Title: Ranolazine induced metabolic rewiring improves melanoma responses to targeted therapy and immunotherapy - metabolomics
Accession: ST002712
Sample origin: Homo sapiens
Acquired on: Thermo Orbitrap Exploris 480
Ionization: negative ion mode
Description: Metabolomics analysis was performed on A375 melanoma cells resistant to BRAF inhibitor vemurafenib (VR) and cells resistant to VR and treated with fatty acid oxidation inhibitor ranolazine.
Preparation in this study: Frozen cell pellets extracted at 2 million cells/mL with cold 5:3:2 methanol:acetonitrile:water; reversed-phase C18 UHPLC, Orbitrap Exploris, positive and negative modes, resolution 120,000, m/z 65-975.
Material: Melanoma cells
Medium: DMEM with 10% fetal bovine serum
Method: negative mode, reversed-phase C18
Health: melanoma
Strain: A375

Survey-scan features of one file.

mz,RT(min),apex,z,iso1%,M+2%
514.673,1.86,5.6e5,1,16,-
259.155,1.86,3.1e5,1,17,-
319.140,1.86,3.0e5,-,-,-
307.065,1.86,2.3e5,-,-,-
180.973,1.86,2.0e5,-,-,-
291.145,1.86,1.3e5,-,-,-
389.146,1.86,1.0e5,-,-,-
403.161,1.86,9.5e4,-,-,-
325.148,1.86,7.7e4,-,-,-
288.953,1.86,7.6e4,-,-,-
111.009,1.86,5.6e4,-,-,-
512.657,1.86,4.9e4,-,-,-
387.203,1.87,3.3e5,1,23,-
447.134,1.87,2.1e5,-,-,-
281.139,1.87,1.3e5,-,-,-
71.014,1.87,1.2e5,-,-,-
443.040,1.87,9.2e4,-,-,-
222.067,1.87,9.2e4,-,-,-
103.015,1.87,8.3e4,-,-,-
209.103,1.87,6.6e4,-,-,-
387.221,1.87,5.6e4,-,-,-
300.098,1.87,5.2e5,1,23,-
315.181,1.87,3.5e5,1,23,-
129.056,1.87,3.4e5,-,-,-
171.139,1.87,2.0e5,-,-,-
330.964,1.87,1.6e5,-,-,-
375.202,1.87,1.5e5,-,-,-
146.025,1.87,1.4e5,-,-,-
321.081,1.87,1.2e5,-,-,-
445.244,1.87,1.1e5,-,-,-
297.098,1.87,8.8e4,-,-,-
302.969,1.87,6.8e4,-,-,-
384.935,1.87,6.3e4,-,-,-
353.137,1.87,5.9e4,-,-,-
370.956,1.87,5.7e4,-,-,-
521.119,1.87,4.9e4,-,-,-
267.073,1.88,3.8e5,-,-,-
333.156,1.88,2.9e5,-,-,-
343.140,1.88,2.8e5,1,21,-
387.166,1.88,1.9e5,-,-,-
195.103,1.88,1.4e5,-,-,-
539.681,1.88,1.1e5,-,-,-
641.091,1.88,1.0e5,-,-,-
389.218,1.88,8.4e4,-,-,-
111.045,1.88,8.1e4,-,-,-
375.130,1.88,6.5e4,-,-,-
389.068,1.88,6.4e4,-,-,-
317.161,1.88,5.2e5,1,17,-
412.967,1.88,5.0e5,-,-,-
277.051,1.88,3.8e5,-,-,-
368.977,1.88,2.9e5,-,-,-
293.015,1.88,1.3e5,-,-,-
339.003,1.88,1.1e5,-,-,-
94.981,1.88,7.4e4,-,-,-
184.916,1.88,6.5e4,-,-,-
422.912,1.88,5.3e4,-,-,-
179.071,1.88,5.0e4,-,-,-
309.061,1.88,3.9e5,-,-,-
357.156,1.88,1.9e5,-,-,-
276.054,1.88,9.8e4,-,-,-
327.164,1.88,9.2e4,-,-,-
307.140,1.88,7.9e4,-,-,-
288.083,1.88,7.5e4,-,-,-
242.070,1.88,6.4e4,-,-,-
153.056,1.88,5.9e4,-,-,-
97.066,1.88,5.9e4,-,-,-
407.192,1.88,5.8e4,-,-,-
326.051,1.88,5.7e4,-,-,-
431.229,1.89,4.6e5,1,32,-
99.045,1.89,1.6e5,-,-,-
377.048,1.89,1.4e5,-,-,-
321.156,1.89,1.1e5,-,-,-
339.164,1.89,9.1e4,-,-,-
195.066,1.89,7.1e4,-,-,-
137.061,1.89,5.6e4,-,-,-
162.020,1.89,5.5e4,-,-,-
151.077,1.89,5.5e4,-,-,-
122.033,1.89,5.4e4,-,-,-
421.208,1.89,5.2e4,-,-,-
215.092,1.89,6.0e5,1,12,-
327.145,1.89,2.0e5,-,-,-
317.197,1.89,1.3e5,-,-,-
327.109,1.89,5.8e4,-,-,-
447.187,1.89,5.7e4,-,-,-
345.050,1.90,4.5e5,-,-,-
373.187,1.90,3.1e5,-,-,-
253.108,1.90,2.7e5,-,-,-
302.073,1.90,2.5e5,-,-,-
295.119,1.90,2.2e5,-,-,-
303.181,1.90,1.7e5,-,-,-
262.976,1.90,1.6e5,-,-,-
239.067,1.90,1.6e5,-,-,-
113.061,1.90,1.3e5,-,-,-
253.093,1.90,1.3e5,-,-,-
290.197,1.90,1.1e5,-,-,-
304.213,1.90,9.2e4,-,-,-
405.177,1.90,8.9e4,-,-,-
295.137,1.90,8.3e4,-,-,-
310.064,1.90,7.4e4,-,-,-
341.124,1.90,7.0e4,-,-,-
